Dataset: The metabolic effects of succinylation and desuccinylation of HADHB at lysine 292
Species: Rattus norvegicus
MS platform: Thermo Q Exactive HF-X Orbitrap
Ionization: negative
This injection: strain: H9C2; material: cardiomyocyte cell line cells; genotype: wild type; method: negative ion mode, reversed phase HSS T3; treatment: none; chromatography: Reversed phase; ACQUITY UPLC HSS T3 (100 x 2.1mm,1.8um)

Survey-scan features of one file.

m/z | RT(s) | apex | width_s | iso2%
347.2421 | 297 | 1.4e6 | 4 | -
119.0380 | 297 | 8.1e5 | 8 | -
125.0597 | 297 | 7.2e5 | 8 | -
334.5756 | 297 | 6.3e5 | 15 | -
283.1368 | 298 | 3.9e6 | 4 | -
370.1679 | 298 | 2.3e6 | 4 | -
501.2138 | 298 | 8.3e5 | 9 | -
178.0862 | 298 | 1.4e6 | 4 | -
167.0703 | 298 | 1.2e6 | 8 | -
330.1742 | 299 | 1.2e6 | 4 | -
544.1786 | 299 | 1.1e6 | 4 | -
166.0860 | 299 | 6.2e5 | 5 | -
319.0752 | 300 | 3.0e6 | 6 | -
318.1346 | 300 | 1.2e6 | 7 | -
163.0917 | 300 | 9.5e5 | 15 | -
209.0808 | 300 | 8.4e5 | 7 | -
231.1238 | 300 | 7.5e5 | 7 | -
155.1066 | 300 | 5.7e5 | 14 | -
616.2854 | 300 | 5.4e5 | 11 | -
279.1216 | 300 | 2.0e6 | 8 | -
478.1698 | 300 | 7.9e5 | 7 | -
308.1521 | 300 | 6.3e5 | 5 | -
359.1652 | 300 | 5.8e5 | 5 | -
125.0961 | 301 | 6.1e6 | 5 | -
243.1237 | 301 | 1.0e6 | 7 | -
158.0894 | 301 | 6.5e5 | 10 | -
211.0964 | 302 | 1.4e6 | 10 | -
586.2416 | 303 | 2.5e6 | 5 | -
158.0601 | 303 | 2.2e6 | 17 | -
269.0880 | 303 | 1.4e6 | 14 | -
160.0517 | 304 | 1.6e6 | 5 | -
192.9445 | 304 | 1.6e6 | 6 | -
377.0359 | 304 | 1.1e6 | 13 | -
257.0587 | 304 | 1.0e6 | 5 | -
316.1584 | 304 | 9.7e5 | 5 | -
151.0505 | 304 | 8.1e5 | 7 | -
322.1658 | 304 | 6.2e5 | 10 | -
195.1016 | 304 | 3.8e6 | 5 | -
148.0155 | 304 | 1.2e6 | 5 | -
237.1111 | 304 | 9.4e5 | 5 | -
